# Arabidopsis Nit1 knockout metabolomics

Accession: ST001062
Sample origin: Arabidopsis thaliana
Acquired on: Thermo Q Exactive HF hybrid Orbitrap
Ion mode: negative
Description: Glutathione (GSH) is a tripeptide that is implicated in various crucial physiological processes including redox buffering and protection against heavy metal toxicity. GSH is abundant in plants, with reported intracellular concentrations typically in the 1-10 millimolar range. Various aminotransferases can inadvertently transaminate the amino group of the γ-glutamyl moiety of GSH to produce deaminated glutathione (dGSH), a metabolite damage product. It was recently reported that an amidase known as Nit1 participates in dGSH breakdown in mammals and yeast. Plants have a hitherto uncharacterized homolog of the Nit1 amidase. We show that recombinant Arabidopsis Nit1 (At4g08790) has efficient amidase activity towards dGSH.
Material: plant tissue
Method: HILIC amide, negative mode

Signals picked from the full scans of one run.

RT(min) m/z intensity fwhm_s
9.29 398.026 3.5e5 6
9.30 293.045 3.2e6 2
9.30 128.034 2.2e6 5
9.30 115.003 2.1e6 2
9.30 308.099 1.8e6 10
9.30 149.045 1.0e6 5
9.30 300.049 1.0e6 5
9.30 101.023 1.0e6 6
9.30 201.051 5.0e5 6
9.30 149.008 4.7e5 6
9.30 273.025 4.5e5 11
9.30 219.062 4.3e5 2
9.30 202.035 3.9e5 6
9.30 259.057 3.5e5 3
9.30 369.085 3.3e5 3
9.30 163.024 3.1e5 7
9.30 252.039 1.7e6 4
9.31 203.067 1.3e6 3
9.31 275.089 6.3e5 3
9.31 185.056 3.6e5 3
9.34 276.989 7.4e5 4
9.36 439.086 3.1e6 2
9.36 128.034 1.7e6 2
9.36 221.030 7.2e5 2
9.36 223.046 6.1e5 6
9.36 231.932 5.8e5 4
9.36 232.046 4.7e5 6
9.36 154.974 4.1e5 2
9.36 537.063 3.4e5 2
9.37 341.109 3.2e6 3
9.37 91.002 2.1e6 2
9.37 115.003 1.9e6 5
9.37 147.029 1.8e6 8
9.37 507.157 1.3e6 2
9.37 474.147 6.6e5 1
9.37 71.012 3.7e5 10
9.38 496.179 2.7e6 2
9.38 135.048 1.2e6 6
9.38 515.221 1.1e6 2
9.39 196.054 4.9e6 5
9.39 445.193 6.9e5 5
9.39 172.478 5.7e5 3
9.39 173.730 5.4e5 2
9.39 356.171 5.2e5 4
9.39 328.174 5.0e5 4
9.40 156.077 4.9e6 3
9.40 567.334 4.9e6 3
9.40 393.222 4.8e6 3
9.40 695.441 2.1e6 3
9.40 253.057 1.8e6 4
9.40 410.212 1.2e6 4
9.40 165.031 5.9e5 5
9.40 195.040 5.6e5 5
9.40 165.079 5.4e5 3
9.40 195.101 4.9e5 3
9.40 132.079 3.9e5 3
9.40 187.083 3.9e5 3
9.40 170.354 3.7e5 3
9.40 219.110 3.6e5 2
9.40 86.804 3.1e5 3
9.40 271.082 1.5e6 5
9.40 241.092 4.7e5 5
9.40 282.066 4.4e5 3
9.40 175.920 3.8e5 3
9.42 175.024 5.6e5 4
9.42 149.045 4.0e6 5
9.42 179.055 3.9e6 5
9.42 236.100 2.3e6 5
9.42 209.066 1.8e6 5
9.42 584.324 1.5e6 5
9.42 163.060 1.2e6 6
9.42 173.008 1.1e6 6
9.42 197.055 1.0e6 5
9.42 154.998 9.2e5 8
9.42 105.018 8.8e5 6
9.42 174.040 5.7e5 5
9.42 188.056 5.6e5 9
9.42 133.032 5.6e5 3
9.42 87.007 4.5e5 11
9.42 498.147 4.3e5 2
9.42 171.041 3.8e5 3
9.43 619.306 7.4e5 5
9.43 216.135 5.8e5 2
9.43 146.965 4.7e5 2
9.44 355.089 7.6e5 2
9.46 241.012 1.6e6 2
9.46 677.275 1.1e6 2
9.46 503.162 8.6e5 2
9.46 411.210 4.7e5 5
9.46 636.200 4.3e5 2
9.46 669.211 1.6e6 2
9.46 601.140 6.6e5 3
9.46 699.222 4.9e5 2
9.46 62.907 3.8e5 2
9.46 637.182 3.4e5 2
9.47 134.017 1.4e6 6
9.47 273.038 1.0e6 3
9.47 242.078 3.2e5 3
9.48 91.003 1.9e6 3
9.49 274.105 1.7e6 2
